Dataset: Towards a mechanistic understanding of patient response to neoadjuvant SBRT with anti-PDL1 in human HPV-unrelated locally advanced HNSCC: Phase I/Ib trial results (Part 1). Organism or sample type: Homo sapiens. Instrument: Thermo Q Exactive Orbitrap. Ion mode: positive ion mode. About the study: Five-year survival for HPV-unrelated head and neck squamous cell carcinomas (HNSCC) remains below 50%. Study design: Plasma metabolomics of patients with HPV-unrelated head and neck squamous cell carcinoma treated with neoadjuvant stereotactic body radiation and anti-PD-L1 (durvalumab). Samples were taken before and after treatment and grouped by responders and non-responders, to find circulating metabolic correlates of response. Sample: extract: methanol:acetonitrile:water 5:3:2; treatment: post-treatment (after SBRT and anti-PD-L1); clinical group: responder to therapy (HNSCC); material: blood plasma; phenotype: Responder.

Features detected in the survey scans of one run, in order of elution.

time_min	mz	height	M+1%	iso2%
4.57	123.092	3.3e4	-	-
4.57	332.119	3.2e4	-	-
4.57	109.065	3.0e4	-	-
4.57	107.086	2.8e4	-	-
4.57	126.046	2.8e4	-	-
4.58	122.060	2.4e5	-	-
4.58	96.045	2.2e5	-	-
4.58	111.064	5.1e4	-	-
4.58	151.087	4.4e4	-	-
4.58	182.117	3.9e4	-	-
4.58	150.091	3.6e4	-	-
4.58	96.056	3.5e4	-	-
4.58	152.107	3.4e4	-	-
4.58	156.138	3.4e4	-	-
4.58	140.107	3.3e4	-	-
4.58	144.048	3.3e4	-	-
4.58	186.112	3.2e4	-	-
4.58	164.107	3.1e4	-	-
4.58	95.050	2.6e4	-	-
4.58	109.029	1.3e5	-	-
4.58	140.071	1.2e5	-	-
4.58	462.146	3.1e4	-	-
4.58	173.078	2.9e4	-	-
4.58	97.065	2.8e4	-	-
4.58	133.101	2.7e4	-	-
4.59	85.048	4.4e4	-	-
4.59	88.113	3.5e4	-	-
4.59	353.026	3.2e4	-	-
4.59	152.082	3.2e4	-	-
4.59	199.133	3.0e4	-	-
4.59	214.123	2.9e4	-	-
4.60	141.102	4.3e4	-	-
4.60	187.133	3.5e4	-	-
4.60	359.006	3.4e4	-	-
4.60	447.099	2.8e4	-	-
4.60	104.031	2.7e4	-	-
4.61	198.992	3.1e4	-	-
4.62	112.062	3.0e4	-	-
4.62	179.107	2.5e4	-	-
4.64	295.931	5.4e4	-	-
4.64	137.065	3.9e4	-	-
4.64	248.095	3.2e4	-	-
4.64	150.077	3.0e4	-	-
4.64	292.960	2.9e4	-	-
4.64	204.087	2.8e4	-	-
4.64	667.175	2.6e4	-	-
4.65	183.065	2.5e4	-	-
4.66	355.025	8.3e4	-	-
4.66	152.107	3.7e4	-	-
4.66	75.101	3.5e4	-	-
4.66	152.036	3.3e4	-	-
4.66	182.092	3.2e4	-	-
4.66	360.151	3.0e4	-	-
4.66	73.029	3.0e4	-	-
4.66	171.076	2.4e4	-	-
4.66	122.060	2.6e5	-	-
4.66	102.092	2.1e5	-	-
4.66	112.076	1.9e5	-	-
4.66	128.107	1.8e5	-	-
4.66	124.076	1.4e5	-	-
4.66	142.123	1.0e5	-	-
4.66	156.102	9.3e4	-	-
4.66	109.076	9.3e4	-	-
4.66	100.113	7.7e4	-	-
4.66	126.092	7.7e4	-	-
4.66	138.091	7.3e4	-	-
4.66	137.071	7.2e4	-	-
4.66	180.102	7.2e4	-	-
4.66	154.123	5.6e4	-	-
4.66	95.061	5.5e4	-	-
4.66	168.102	5.4e4	-	-
4.66	150.091	4.6e4	-	-
4.66	88.113	4.5e4	-	-
4.66	144.037	4.3e4	-	-
4.66	182.117	4.2e4	-	-
4.66	134.060	3.9e4	-	-
4.66	268.979	3.4e4	-	-
4.66	197.117	3.4e4	-	-
4.66	382.990	3.2e4	-	-
4.66	168.123	3.2e4	-	-
4.66	159.065	2.8e4	-	-
4.66	510.186	2.7e4	-	-
4.67	90.092	2.4e5	-	-
4.67	96.045	2.3e5	-	-
4.67	140.071	1.3e5	-	-
4.67	109.029	1.1e5	-	-
4.67	127.075	7.5e4	-	-
4.67	145.041	5.7e4	-	-
4.67	81.034	4.1e4	-	-
4.67	146.060	3.5e4	-	-
4.67	181.988	3.2e4	-	-
4.67	153.102	3.1e4	-	-
4.67	156.077	2.7e4	-	-
4.67	129.102	2.6e4	-	-
4.67	188.128	2.3e4	-	-
4.67	185.117	3.9e4	-	-
4.67	538.145	3.6e4	-	-
4.67	109.065	3.5e4	-	-
4.67	121.101	3.3e4	-	-
4.67	80.025	3.2e4	-	-
4.67	144.048	2.8e4	-	-
4.67	237.221	2.5e4	-	-
4.67	704.211	2.5e4	-	-
4.68	186.112	2.6e4	-	-
4.69	374.099	2.7e4	-	-
4.69	357.066	3.0e4	-	-
4.70	117.960	2.7e4	-	-
4.70	353.010	2.8e4	-	-
4.70	129.091	2.7e4	-	-
4.71	127.075	5.1e4	-	-
4.71	135.117	3.5e4	-	-
4.71	253.216	2.6e4	-	-
4.72	69.071	3.2e4	-	-
4.72	100.012	3.2e4	-	-
4.72	171.076	2.5e4	-	-
4.72	125.024	2.4e4	-	-
4.73	214.123	2.5e4	-	-
4.73	218.139	2.4e4	-	-
4.73	118.065	2.4e4	-	-
4.74	140.070	8.0e4	-	-
4.74	70.041	3.3e4	-	-
4.74	133.050	2.9e4	-	-
4.75	196.097	3.7e4	-	-
4.75	190.107	3.6e4	-	-
4.75	97.065	3.2e4	-	-
4.75	179.107	3.2e4	-	-
4.75	183.065	3.1e4	-	-
4.75	169.097	3.0e4	-	-
4.75	667.176	3.0e4	-	-
4.75	359.028	2.6e4	-	-
4.75	168.123	2.4e4	-	-
4.75	188.092	2.4e4	-	-
4.75	69.034	3.8e4	-	-
4.75	150.077	3.3e4	-	-
4.75	521.137	2.3e4	-	-
4.76	178.991	3.5e4	-	-
4.76	147.065	3.3e4	-	-
4.76	510.185	3.0e4	-	-
4.76	116.972	2.9e4	-	-
4.76	183.989	2.7e4	-	-
4.76	612.161	2.7e4	-	-
4.76	216.018	2.3e4	-	-
4.76	281.247	2.3e4	-	-
4.76	127.075	6.1e4	-	-
4.76	658.224	3.2e4	-	-
4.76	174.128	2.9e4	-	-
4.76	148.097	2.9e4	-	-
4.76	147.076	2.8e4	-	-
4.76	150.091	2.2e4	-	-
4.78	99.092	2.4e4	-	-
4.78	85.048	2.0e4	-	-
4.80	129.139	2.8e4	-	-
4.80	120.066	2.3e4	-	-
4.80	127.075	5.0e4	-	-
4.80	204.087	3.5e4	-	-
4.80	114.972	2.9e4	-	-
4.80	242.982	2.8e4	-	-
4.80	200.092	2.2e4	-	-
4.82	290.306	3.7e4	-	-
4.82	295.929	3.6e4	-	-
4.82	94.547	2.7e4	-	-
4.82	374.098	3.2e4	-	-
4.82	108.518	2.3e4	-	-
4.82	163.112	2.1e4	-	-
4.82	188.092	2.0e4	-	-
4.83	612.184	2.5e4	-	-
4.84	141.983	3.0e4	-	-
4.84	131.930	2.7e4	-	-
4.84	237.221	2.3e4	-	-
4.85	137.065	5.3e4	-	-
4.85	151.061	4.4e4	-	-
4.86	159.065	3.0e4	-	-
4.86	125.024	2.7e4	-	-
4.87	81.034	4.5e4	-	-
4.87	85.048	4.1e4	-	-
4.87	108.081	3.4e4	-	-
4.87	165.102	3.0e4	-	-
4.87	213.148	3.0e4	-	-
4.87	168.016	2.8e4	-	-
4.87	90.092	2.9e5	-	-
4.87	112.076	2.0e5	-	-
4.87	124.076	1.5e5	-	-
4.87	127.075	8.5e4	-	-
4.87	109.076	7.7e4	-	-
4.87	100.113	7.3e4	-	-
4.87	95.061	6.7e4	-	-
4.87	154.123	5.9e4	-	-
4.87	96.056	4.5e4	-	-
4.87	151.087	4.3e4	-	-
4.87	152.036	3.6e4	-	-
4.87	199.133	3.4e4	-	-
4.87	462.146	2.8e4	-	-
4.87	75.101	2.7e4	-	-
4.87	134.060	2.7e4	-	-
4.88	122.060	2.8e5	-	-
4.88	96.045	2.7e5	-	-
4.88	128.107	1.5e5	-	-
4.88	140.071	1.5e5	-	-
4.88	142.123	1.1e5	-	-
4.88	138.091	9.7e4	-	-
